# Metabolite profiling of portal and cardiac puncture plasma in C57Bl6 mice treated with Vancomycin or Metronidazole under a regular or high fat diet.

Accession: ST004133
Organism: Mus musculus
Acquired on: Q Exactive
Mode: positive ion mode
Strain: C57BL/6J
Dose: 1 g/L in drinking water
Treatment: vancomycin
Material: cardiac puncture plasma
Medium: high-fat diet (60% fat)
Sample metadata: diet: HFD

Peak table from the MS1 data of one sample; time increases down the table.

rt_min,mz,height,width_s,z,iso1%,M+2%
1.94,466.407,1.8e5,2,-,-,-
1.94,246.058,1.4e6,1,1,12,-
1.94,258.058,1.1e6,3,1,14,-
1.94,181.025,6.8e5,4,-,-,-
1.94,669.456,6.5e5,3,-,-,-
1.94,242.210,6.4e5,2,-,-,-
1.94,198.051,5.9e5,3,-,-,-
1.94,302.230,5.3e5,3,-,-,-
1.94,232.042,5.3e5,2,-,-,-
1.94,212.163,3.0e5,3,-,-,-
1.94,132.101,3.0e5,9,-,-,-
1.94,198.148,2.8e5,2,-,-,-
1.94,326.303,2.7e5,2,-,-,-
1.94,186.148,2.7e5,3,-,-,-
1.94,418.198,2.5e5,2,-,-,-
1.94,256.189,2.3e5,3,-,-,-
1.94,197.152,2.2e5,3,-,-,-
1.94,190.143,1.9e5,4,-,-,-
1.94,278.158,1.7e5,3,-,-,-
1.95,71.085,8.0e5,3,-,-,-
1.95,288.215,4.4e5,3,-,-,-
1.95,154.085,3.3e5,3,-,-,-
1.95,247.053,2.5e5,2,-,-,-
1.95,132.530,2.0e5,1,-,-,-
1.95,395.223,5.4e5,3,-,-,-
1.95,111.020,3.4e5,3,-,-,-
1.95,216.194,3.1e5,3,-,-,-
1.95,332.328,3.0e5,5,-,-,-
1.95,728.162,2.3e5,2,-,-,-
1.95,156.101,1.7e5,2,-,-,-
1.96,207.158,1.6e6,5,-,-,-
1.96,269.184,7.3e5,4,-,-,-
1.96,172.132,6.7e5,6,-,-,-
1.96,347.219,4.9e5,2,1,33,-
1.96,131.533,4.7e5,4,-,-,-
1.96,224.184,2.9e5,5,-,-,-
1.96,274.199,2.9e5,4,-,-,-
1.96,391.281,2.3e5,26,-,-,-
1.96,89.059,2.2e5,16,-,-,-
1.96,433.238,2.0e5,1,-,-,-
1.96,180.158,1.8e5,2,-,-,-
1.96,73.064,1.8e5,4,-,-,-
1.96,202.142,1.8e5,2,-,-,-
1.96,184.132,1.8e5,2,-,-,-
1.96,648.156,1.8e5,5,-,-,-
1.96,304.297,5.7e5,5,1,25,-
1.96,140.106,4.9e5,10,-,-,-
1.96,262.178,3.9e5,5,1,24,-
1.96,131.117,3.1e5,4,-,-,-
1.96,682.121,7.1e5,3,-,-,-
1.96,683.128,6.0e5,4,-,-,-
1.96,131.106,2.3e5,4,-,-,-
1.96,130.049,2.1e5,5,-,-,-
1.97,158.026,1.3e6,5,-,-,-
1.97,140.999,4.0e5,14,-,-,-
1.97,240.151,2.1e5,13,-,-,-
1.97,646.145,1.8e5,3,-,-,-
1.97,286.210,1.1e6,5,1,15,-
1.97,283.173,3.9e5,10,-,-,-
1.97,684.118,2.6e5,2,-,-,-
1.97,206.065,2.5e5,4,-,-,-
1.97,208.161,2.1e5,4,-,-,-
1.97,130.158,1.8e5,5,-,-,-
1.97,261.088,1.8e5,4,-,-,-
1.98,244.062,1.1e6,5,1,12,-
1.98,83.060,8.5e5,4,-,-,-
1.98,145.060,3.7e5,4,-,-,-
1.98,182.019,3.3e5,5,-,-,-
1.98,87.080,3.1e5,4,-,-,-
1.98,105.090,2.9e5,5,-,-,-
1.98,250.054,2.4e5,5,-,-,-
1.98,133.085,2.0e5,9,-,-,-
1.98,274.076,2.2e6,9,-,-,-
1.98,239.147,1.5e6,16,-,-,-
1.98,74.096,1.4e6,2,-,-,-
1.98,232.068,6.8e5,7,-,-,-
1.98,113.034,2.4e5,3,-,-,-
1.98,200.042,1.9e5,4,-,-,-
1.99,300.199,6.6e5,16,-,-,-
1.99,344.225,2.9e5,13,-,-,-
1.99,114.091,2.8e5,30,-,-,-
1.99,189.063,3.3e5,5,-,-,-
1.99,114.029,1.8e5,11,-,-,-
2.00,713.060,1.5e6,9,1,12,-
2.00,336.050,7.0e5,8,-,-,-
2.00,342.042,4.7e5,7,-,-,-
2.00,179.039,3.9e5,9,-,-,-
2.00,177.042,3.6e5,10,-,-,-
2.00,393.047,3.5e5,8,-,-,-
2.00,275.079,2.0e5,8,-,-,-
2.01,338.047,1.3e6,8,-,-,-
2.01,446.051,9.6e5,8,-,-,-
2.01,448.048,6.2e5,9,-,-,-
2.01,391.050,3.7e5,8,-,-,-
2.01,287.042,3.5e5,7,-,-,-
2.01,442.056,3.1e5,8,-,-,-
2.01,711.063,1.3e6,8,1,9,-
2.01,717.054,7.1e5,7,1,6,-
2.01,499.054,6.2e5,9,-,-,-
2.01,709.066,6.2e5,9,-,-,-
2.01,285.045,5.3e5,6,-,-,-
2.01,501.051,4.9e5,8,-,-,-
2.01,497.057,4.3e5,9,-,-,-
2.01,495.060,1.9e5,7,-,-,-
2.02,715.057,1.2e6,8,-,-,-
2.02,283.048,3.0e5,8,-,-,-
2.02,503.048,2.4e5,8,-,-,-
2.02,190.069,2.1e5,6,-,-,-
2.02,340.044,1.0e6,8,-,-,-
2.02,444.054,7.4e5,9,-,-,-
2.02,174.050,6.9e5,12,1,8,-
2.02,256.174,5.2e5,19,-,-,-
2.03,719.051,3.5e5,8,-,-,-
2.03,450.045,2.3e5,8,-,-,-
2.03,196.125,2.7e5,19,-,-,-
2.03,707.069,1.7e5,6,-,-,-
2.04,217.055,7.0e5,12,1,9,-
2.04,212.148,2.5e5,20,-,-,-
2.04,74.096,2.6e6,7,-,-,-
2.04,232.153,1.2e6,7,-,-,-
2.04,102.127,6.4e5,9,1,8,-
2.04,130.060,5.1e5,16,-,-,-
2.04,184.985,2.5e5,11,-,-,-
2.04,276.128,2.5e5,10,-,-,-
2.04,350.251,2.2e5,10,-,-,-
2.05,85.039,2.6e5,16,-,-,-
2.05,460.266,2.8e5,12,1,46,-
2.08,144.981,3.6e5,1,-,-,-
2.08,146.979,2.3e5,1,-,-,-
2.09,369.349,1.4e6,16,1,32,-
2.09,690.612,2.1e5,14,-,-,-
2.11,250.986,2.6e5,18,-,-,-
2.20,624.442,2.7e5,5,1,35,-
2.24,198.075,1.9e5,16,-,-,-
2.25,225.998,8.1e5,6,1,12,-
2.25,306.189,1.8e5,9,-,-,-
2.26,271.152,1.6e6,5,1,16,-
2.26,289.162,3.8e5,7,1,19,-
2.26,269.173,3.4e5,11,-,-,-
2.26,333.188,3.1e5,6,-,-,-
2.26,253.141,2.9e5,7,1,15,-
2.26,373.127,1.9e5,7,-,-,-
2.28,313.160,1.4e6,4,1,16,-
2.28,371.121,3.2e5,5,-,-,-
2.29,336.235,8.9e5,6,1,19,-
2.29,372.125,1.1e6,7,-,-,-
2.30,253.118,2.0e5,4,-,-,-
2.30,185.080,2.2e6,7,1,10,-
2.30,203.090,1.9e6,6,1,11,-
2.30,220.117,1.3e6,10,-,-,-
2.30,113.059,2.3e5,5,-,-,-
2.30,121.064,2.0e5,5,-,-,-
2.30,234.132,1.1e6,3,-,-,-
2.30,188.099,7.6e5,3,-,-,-
2.30,489.206,6.9e5,3,1,20,-
2.30,380.334,5.5e5,2,1,34,-
2.30,299.144,3.5e5,3,1,17,-
2.30,144.981,3.2e5,2,-,-,-
2.30,373.137,2.9e5,2,1,25,-
2.30,149.059,2.8e5,4,-,-,-
2.30,205.106,1.9e5,4,-,-,-
2.30,363.308,1.9e5,2,-,-,-
2.31,241.142,2.6e6,3,1,15,-
2.31,151.074,2.5e6,3,1,10,-
2.31,123.080,2.4e6,4,1,9,-
2.31,173.080,1.8e6,2,1,8,-
2.31,277.162,1.3e6,2,1,16,-
2.31,315.131,1.2e6,3,1,21,-
2.31,155.069,1.1e6,2,1,11,-
2.31,248.147,1.0e6,7,-,-,-
2.31,137.059,9.2e5,2,1,8,-
2.31,256.225,7.6e5,2,1,17,-
2.31,159.064,6.9e5,2,-,-,-
2.31,135.080,3.4e5,3,-,-,-
2.31,81.069,2.7e5,2,-,-,-
2.31,152.070,2.6e5,4,-,-,-
2.31,278.158,2.5e5,3,-,-,-
2.31,352.303,2.0e5,2,-,-,-
2.31,163.074,1.8e5,5,-,-,-
2.31,243.121,2.3e6,3,1,14,-
2.31,173.116,1.2e6,2,1,9,-
2.31,141.090,1.1e6,6,1,9,-
2.31,225.111,7.3e5,3,-,-,-
2.31,175.147,5.8e5,2,1,15,-
2.31,141.054,4.9e5,2,-,-,-
2.31,416.201,4.7e5,2,-,-,-
2.31,95.085,4.4e5,3,-,-,-
2.31,137.095,4.3e5,3,-,-,-
2.31,261.131,4.3e5,3,-,-,-
2.31,345.142,3.1e5,3,-,-,-
2.31,127.075,3.0e5,2,-,-,-
2.31,172.169,2.9e5,2,-,-,-
2.31,258.204,2.8e5,2,-,-,-
2.31,250.176,2.6e5,2,-,-,-
2.31,181.085,2.5e5,5,-,-,-
2.31,190.143,2.4e5,3,-,-,-
2.31,326.303,2.4e5,2,-,-,-
2.31,360.161,2.1e5,2,-,-,-
2.31,391.147,2.0e5,3,-,-,-
2.31,119.085,2.0e5,3,-,-,-
2.31,105.069,1.9e5,5,-,-,-
2.31,150.091,1.7e5,3,-,-,-
2.32,211.168,1.5e6,2,1,14,-
2.32,193.158,1.2e6,2,1,13,-
2.32,559.170,1.1e6,2,1,29,-
2.32,105.090,4.6e5,3,-,-,-
2.32,179.142,4.0e5,2,-,-,-
2.32,540.231,3.9e5,2,1,29,-
2.32,87.080,3.8e5,3,-,-,-
2.32,265.080,1.9e5,2,-,-,-
2.32,328.318,1.9e5,2,-,-,-
2.32,472.224,1.8e5,2,-,-,-
2.32,116.106,1.8e5,2,-,-,-
2.32,115.075,1.7e5,3,-,-,-
2.32,363.152,1.7e5,2,-,-,-
2.32,263.147,3.1e6,3,1,13,-
2.32,166.085,8.0e5,2,1,12,-
2.32,273.252,7.5e5,2,1,18,-
2.32,377.168,5.6e5,3,1,12,-
2.32,197.153,5.1e5,2,-,-,-
2.32,217.161,4.8e5,4,-,-,-
2.32,303.178,3.2e5,2,-,-,-
2.32,185.030,3.0e5,4,-,-,-
2.32,386.225,2.9e5,2,-,-,-
2.32,645.286,2.8e5,2,1,44,-
2.32,73.064,2.4e5,3,-,-,-
2.32,240.194,2.0e5,2,-,-,-
2.32,154.085,2.0e5,3,-,-,-
2.32,149.095,1.7e5,9,-,-,-
2.33,200.163,1.3e6,3,1,14,-
2.33,153.090,1.2e6,3,1,11,-
2.33,285.129,1.2e6,3,1,15,-
2.33,363.217,9.8e5,10,1,20,-
2.33,334.145,6.5e5,5,1,14,-
2.33,131.106,4.5e5,3,-,-,-
2.33,346.145,3.7e5,2,-,-,-
2.33,300.287,3.4e5,2,-,-,-
2.33,211.132,3.2e5,4,-,-,-
2.33,191.127,2.8e5,2,-,-,-
2.33,161.132,2.3e5,2,-,-,-
2.33,466.407,2.2e5,2,-,-,-
2.33,253.103,2.1e5,3,-,-,-
2.33,246.058,8.5e5,2,1,11,-
2.33,452.391,7.3e5,3,1,28,-
2.33,224.184,5.7e5,3,-,-,-
2.33,438.376,5.7e5,3,1,35,-
2.33,358.109,2.2e5,2,-,-,-
2.33,224.090,2.1e5,2,-,-,-
2.33,218.152,1.8e5,2,-,-,-
2.34,195.101,1.5e6,5,1,14,-
2.34,232.068,1.2e6,4,-,-,-
2.34,279.091,1.1e6,2,1,20,-
2.34,308.204,7.9e5,5,-,-,-
2.34,230.174,6.1e5,3,1,19,-
2.34,182.019,3.3e5,4,-,-,-
2.34,159.101,2.0e5,5,-,-,-
2.34,343.185,1.8e5,2,-,-,-
2.34,177.090,1.1e6,5,1,14,-
2.34,212.163,6.8e5,3,1,18,-
2.34,145.060,4.4e5,4,-,-,-
2.34,210.111,1.8e5,5,-,-,-
2.34,253.052,1.2e6,3,1,11,-
2.34,370.059,6.1e5,3,1,15,-
2.34,200.042,2.2e5,2,-,-,-
2.35,424.360,1.0e6,4,1,24,-
2.35,276.178,9.1e5,5,-,-,-
2.35,139.075,7.4e5,3,1,10,-
2.35,186.148,7.4e5,9,-,-,-
2.35,189.063,5.8e5,4,-,-,-
2.35,543.372,1.8e5,2,1,19,-
2.35,249.031,3.4e5,3,-,-,-
2.36,342.064,1.6e6,4,1,17,5
2.36,203.076,1.2e6,8,1,9,-
2.36,276.128,2.7e5,4,-,-,-
2.37,198.148,6.4e5,4,1,13,-
2.37,169.133,2.3e5,4,-,-,-
2.37,396.329,3.4e5,5,1,26,-
2.37,242.173,3.2e5,4,-,-,-
2.38,216.158,5.8e5,6,-,-,-
2.38,191.106,4.4e5,3,1,18,-
2.38,149.026,4.3e5,7,-,-,-
2.38,160.071,2.0e5,7,-,-,-
2.38,102.091,1.7e5,4,-,-,-
2.38,242.210,6.2e5,3,-,-,-
2.38,325.037,2.0e5,4,-,-,-
2.39,361.136,1.5e6,9,1,19,-
2.39,128.045,7.6e5,7,-,-,-
2.39,302.230,5.3e5,4,1,21,-
2.39,212.090,3.3e5,8,-,-,-
2.40,174.050,1.2e6,9,1,8,-
2.40,171.050,4.1e5,6,-,-,-
2.40,377.193,1.7e5,4,-,-,-
2.40,209.116,4.0e5,9,-,-,-
2.41,155.106,1.5e6,5,1,9,-
2.41,109.101,4.2e5,6,-,-,-
2.41,217.190,1.8e5,5,-,-,-
2.42,184.132,3.8e5,7,-,-,-
2.42,217.055,1.3e6,10,1,7,-
2.42,132.101,2.9e6,2,-,-,-
2.43,288.214,7.6e5,6,1,16,-
2.44,137.070,2.4e5,5,-,-,-
2.44,286.210,4.9e5,21,-,-,-
2.45,202.143,3.7e5,9,-,-,-
2.46,223.987,3.4e5,59,-,-,-
2.47,683.127,2.4e5,8,-,-,-
2.49,86.096,7.0e5,17,-,-,-
2.49,128.106,4.6e5,18,-,-,-
2.49,682.121,2.9e5,8,-,-,-
2.49,258.095,1.9e5,15,-,-,-
2.50,216.194,1.3e6,6,1,13,-
2.50,269.184,6.1e5,22,-,-,-
2.50,274.199,5.9e5,8,1,17,-
2.50,188.127,5.6e5,11,-,-,-
2.50,461.855,1.7e5,12,-,-,-
2.50,156.101,1.7e6,18,-,-,-
2.50,170.117,1.2e6,10,1,9,-
2.50,158.117,5.6e5,11,1,10,-
2.50,372.125,4.6e5,13,-,-,-
2.50,272.184,1.9e5,13,-,-,-
2.53,295.046,2.0e5,22,-,-,-
2.53,463.853,1.7e5,13,-,-,-
2.53,332.252,7.4e5,17,-,-,-
2.53,338.047,5.0e5,51,-,-,-
2.54,114.029,5.4e5,14,-,-,-
2.54,127.049,7.5e5,9,-,-,-
2.56,157.035,2.7e5,13,-,-,-
2.56,319.126,1.9e5,17,-,-,-
2.57,287.188,2.1e5,3,-,-,-
2.58,251.183,6.4e5,14,-,-,-
2.58,171.075,4.9e5,14,-,-,-
2.59,133.104,2.9e5,17,-,-,-
2.59,151.005,8.3e5,23,1,3,4
2.60,177.090,7.9e5,9,-,-,-
2.61,247.053,7.9e5,9,-,-,-
2.61,288.079,2.0e5,9,-,-,-
2.61,223.025,6.3e5,22,-,-,-
2.62,349.234,2.3e5,11,1,23,-
2.62,289.200,2.2e5,16,-,-,-
2.62,260.184,1.7e5,11,-,-,-
2.62,157.104,1.7e5,18,-,-,-
2.66,228.158,2.0e5,13,-,-,-
2.68,468.386,2.8e5,14,-,-,-
2.68,200.127,2.6e5,15,1,18,-
2.69,715.057,4.4e5,50,-,-,-
2.69,340.044,4.1e5,51,-,-,-
2.69,784.658,3.0e5,13,1,52,-
2.69,299.146,2.6e5,16,-,-,-
2.69,709.066,2.4e5,51,-,-,-
2.69,179.039,1.7e5,49,-,-,-
2.69,144.981,3.3e5,1,-,-,-
2.69,146.979,1.7e5,1,-,-,-
2.70,193.142,8.4e5,14,1,10,-
2.70,194.080,2.5e5,12,-,-,-
2.70,177.042,1.8e5,48,-,-,-
2.72,336.050,2.8e5,50,-,-,-
2.73,250.986,3.0e5,51,-,-,-
2.73,221.091,1.9e5,13,1,14,-
2.74,174.050,1.6e6,3,-,-,-
2.74,135.101,3.4e5,63,-,-,-
2.75,273.096,2.7e5,14,-,-,-
2.75,260.076,2.4e5,15,-,-,-
2.77,219.075,5.9e5,15,-,-,-
2.77,234.086,9.0e5,16,-,-,-
2.77,186.111,1.9e5,14,-,-,-
2.81,74.060,7.6e5,10,1,5,-
2.81,259.187,3.2e5,11,-,-,-
2.81,237.168,3.4e5,17,-,-,-
2.83,249.081,6.7e5,17,-,-,-
2.83,233.090,3.0e5,11,1,12,37
2.83,247.106,2.2e6,13,1,15,-
2.84,243.096,4.5e5,19,1,14,-
2.84,263.104,2.4e5,15,-,-,-
2.84,175.053,2.3e5,15,1,15,-
2.84,342.042,1.8e5,49,-,-,-
2.85,294.138,7.3e5,13,1,11,-
2.85,499.054,2.2e5,51,-,-,-
2.86,76.272,3.2e5,5,-,-,-
2.87,446.051,3.0e5,52,-,-,-
2.87,711.063,4.5e5,51,-,-,-
2.87,700.565,2.7e5,14,1,42,-
2.87,717.054,2.5e5,51,-,-,-
2.87,165.111,2.2e5,16,-,-,-
2.87,131.044,2.1e5,15,-,-,-
2.88,181.052,5.5e5,18,-,-,-
2.88,160.096,1.9e5,14,-,-,-
2.88,266.057,1.7e5,15,-,-,-
2.89,76.271,3.0e5,5,-,-,-
2.90,285.045,1.8e5,50,-,-,-
2.92,74.096,6.0e5,4,-,-,-
2.92,713.060,5.3e5,52,-,-,-
2.92,137.070,3.0e5,10,-,-,-
2.92,158.080,1.9e5,12,-,-,-
2.93,114.037,4.7e5,4,-,-,-
2.95,337.173,5.2e5,17,-,-,-
2.95,444.053,2.8e5,50,-,-,-
2.95,448.048,2.2e5,50,-,-,-
2.95,501.051,1.7e5,51,-,-,-
2.97,76.384,2.2e5,9,-,-,-
2.97,369.185,1.9e5,20,-,-,-
2.97,140.106,2.2e5,41,-,-,-
